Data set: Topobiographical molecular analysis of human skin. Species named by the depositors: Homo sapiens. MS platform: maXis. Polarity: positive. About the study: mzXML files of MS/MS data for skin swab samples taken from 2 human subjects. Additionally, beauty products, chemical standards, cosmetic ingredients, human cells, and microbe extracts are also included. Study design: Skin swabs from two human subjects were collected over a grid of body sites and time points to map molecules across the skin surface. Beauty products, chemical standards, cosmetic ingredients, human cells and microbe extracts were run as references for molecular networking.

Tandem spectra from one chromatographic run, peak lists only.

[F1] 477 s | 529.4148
112.957 <1247>
150.985 <1481>
169.020 <1792>
256.141 <1506>
327.172 <1663>
346.213 <1247>
374.311 <1350>
412.939 <1247>
507.929 <1923>
511.963 <1403>
513.314 <1324>
527.203 <1766>
527.399 <1403>
529.412 <10000>

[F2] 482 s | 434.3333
149.030 <151>
158.072 <135>
195.114 <145>
195.124 <210>
209.115 <202>
283.276 <137>
310.311 <135>
347.933 <135>
352.329 <137>
388.324 <1340>
389.328 <310>
393.285 <198>
431.251 <253>
434.330 <10000>

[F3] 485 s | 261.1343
118.043 <1458>
118.915 <1765>
154.986 <1534>
189.167 <1483>
202.947 <665>
217.887 <1023>
242.052 <1100>
261.135 <10000>

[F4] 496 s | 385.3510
107.963 <950>
173.081 <781>
198.189 <853>
268.264 <1310>
300.190 <781>
303.302 <925>
319.197 <805>
321.323 <1322>
338.347 <10000>
339.346 <1755>
340.272 <757>
383.284 <793>
383.317 <757>
383.407 <757>

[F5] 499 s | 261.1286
203.067 <3220>
233.901 <9318>
245.234 <10000>
259.110 <7455>

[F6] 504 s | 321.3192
135.124 <1395>
205.070 <1199>
213.970 <1376>
224.243 <1335>
247.237 <1985>
265.250 <1179>
271.812 <1473>
281.259 <1316>
302.822 <1238>
303.308 <1277>
306.294 <1179>
316.838 <1218>
319.230 <4263>
321.319 <10000>

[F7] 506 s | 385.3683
107.090 <1373>
121.101 <1442>
135.117 <1418>
192.018 <1350>
240.232 <1556>
303.306 <1327>
315.812 <1578>
321.306 <1899>
321.328 <1465>
338.347 <10000>
339.290 <1418>
339.348 <6611>
344.354 <1327>
368.373 <1373>

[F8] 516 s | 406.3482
93.076 <6629>
299.694 <4238>
309.215 <4671>
360.331 <10000>
403.366 <4892>

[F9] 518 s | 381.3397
111.081 <1334>
121.106 <1187>
154.966 <1208>
171.976 <1377>
239.126 <1250>
273.030 <1334>
296.294 <1187>
306.903 <1398>
335.318 <1208>
337.343 <1187>
338.344 <10000>
340.188 <1313>
341.181 <2097>
381.336 <7925>

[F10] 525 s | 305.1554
157.125 <8463>
165.086 <10000>
179.110 <7080>
197.988 <6154>
232.176 <5847>
247.141 <6926>
265.156 <9850>
303.175 <8313>

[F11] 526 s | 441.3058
111.043 <1256>
120.948 <674>
137.875 <1256>
201.014 <1349>
231.159 <1163>
297.305 <1024>
315.159 <1116>
318.150 <930>
341.033 <1000>
381.307 <1326>
399.269 <1070>
439.232 <1024>
439.295 <1256>
441.302 <10000>

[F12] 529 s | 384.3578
147.099 <945>
240.784 <977>
241.217 <945>
303.304 <1830>
313.286 <945>
321.323 <1442>
322.320 <992>
326.935 <868>
331.243 <1008>
338.347 <10000>
339.350 <2140>
343.192 <868>
359.324 <853>
382.278 <1024>

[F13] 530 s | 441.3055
202.175 <1532>
240.976 <1416>
337.138 <1185>
389.382 <1532>
400.223 <1041>
410.384 <1735>
421.206 <1272>
436.090 <1473>
439.199 <1214>
439.253 <1908>
439.295 <1503>
441.303 <10000>

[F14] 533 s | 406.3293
125.003 <865>
239.037 <789>
305.264 <981>
339.209 <1212>
360.329 <3347>
360.830 <538>
361.330 <2039>
404.689 <807>
406.334 <10000>

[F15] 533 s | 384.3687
91.059 <746>
156.998 <733>
177.087 <760>
189.055 <787>
207.218 <880>
284.266 <894>
296.299 <760>
309.796 <720>
321.324 <1306>
322.322 <2213>
338.346 <10000>
339.347 <2573>
340.349 <814>
365.238 <867>

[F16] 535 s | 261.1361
133.947 <824>
180.818 <1094>
211.021 <507>
215.898 <697>
217.145 <808>
261.135 <10000>

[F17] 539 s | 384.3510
94.949 <1180>
95.083 <1250>
121.106 <1180>
142.979 <1111>
254.243 <1059>
269.171 <1007>
303.307 <1111>
321.320 <4341>
322.320 <2118>
338.348 <10000>
339.348 <2761>
340.349 <1858>
359.212 <1267>
382.306 <1267>

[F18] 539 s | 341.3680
98.976 <3333>
102.094 <3472>
214.220 <3888>
229.062 <2221>
244.814 <2707>
275.220 <4442>
279.913 <4859>
303.127 <4165>
327.204 <4026>
338.224 <2707>
339.106 <3054>
339.187 <2568>
339.353 <2986>
341.363 <10000>

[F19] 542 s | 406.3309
131.997 <1261>
172.992 <885>
321.223 <1129>
348.174 <840>
360.326 <487>
360.361 <1327>
361.332 <1438>
365.302 <1040>
386.228 <1017>
404.209 <1106>
404.312 <1129>
404.409 <531>
406.335 <10000>

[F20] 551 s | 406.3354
180.230 <1279>
185.007 <1188>
186.045 <1133>
231.059 <347>
277.025 <1298>
292.200 <1298>
307.099 <914>
360.335 <1664>
366.044 <1097>
404.201 <2249>
404.377 <713>
406.333 <10000>

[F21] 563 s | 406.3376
237.119 <518>
238.739 <670>
309.201 <837>
314.216 <792>
328.152 <807>
339.198 <928>
360.328 <2283>
361.329 <2299>
361.359 <1035>
362.328 <913>
363.311 <1035>
366.177 <807>
404.313 <533>
406.335 <10000>

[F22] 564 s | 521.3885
127.113 <1206>
137.836 <1168>
179.115 <1089>
195.880 <953>
342.213 <1304>
345.984 <1070>
377.292 <1206>
431.524 <1265>
479.179 <1089>
489.696 <1187>
493.414 <1245>
519.357 <1012>
519.403 <973>
521.388 <10000>

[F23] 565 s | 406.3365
259.062 <1210>
283.690 <701>
287.091 <552>
335.158 <1061>
350.033 <892>
360.328 <4226>
361.325 <870>
365.173 <998>
404.293 <934>
406.337 <10000>

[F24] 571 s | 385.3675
212.198 <1290>
226.216 <919>
259.142 <972>
267.178 <972>
296.298 <1096>
303.305 <1290>
321.319 <1962>
329.804 <954>
338.345 <10000>
339.349 <1802>
340.357 <1237>
344.217 <989>
383.280 <1997>
383.319 <1678>

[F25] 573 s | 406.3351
141.077 <1177>
144.087 <986>
187.058 <1055>
256.243 <1038>
360.327 <3425>
361.332 <1038>
362.241 <709>
365.135 <571>
404.349 <709>
406.335 <10000>

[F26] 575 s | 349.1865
240.010 <1053>
261.157 <1034>
261.228 <815>
263.106 <1173>
304.267 <1888>
309.180 <855>
336.726 <1332>
344.845 <537>
347.154 <1053>
349.186 <10000>

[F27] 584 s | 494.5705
219.216 <1460>
271.068 <1460>
284.025 <1533>
329.013 <1533>
353.007 <1387>
400.992 <1411>
413.893 <1509>
427.159 <1947>
452.353 <1484>
452.924 <1411>
491.268 <1509>
491.395 <1460>
492.932 <3650>
494.572 <10000>

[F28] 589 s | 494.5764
176.001 <848>
265.182 <765>
309.176 <848>
328.923 <820>
375.220 <946>
380.425 <959>
400.307 <1279>
427.155 <876>
450.882 <1071>
480.839 <779>
492.071 <779>
492.265 <988>
492.997 <820>
494.570 <10000>
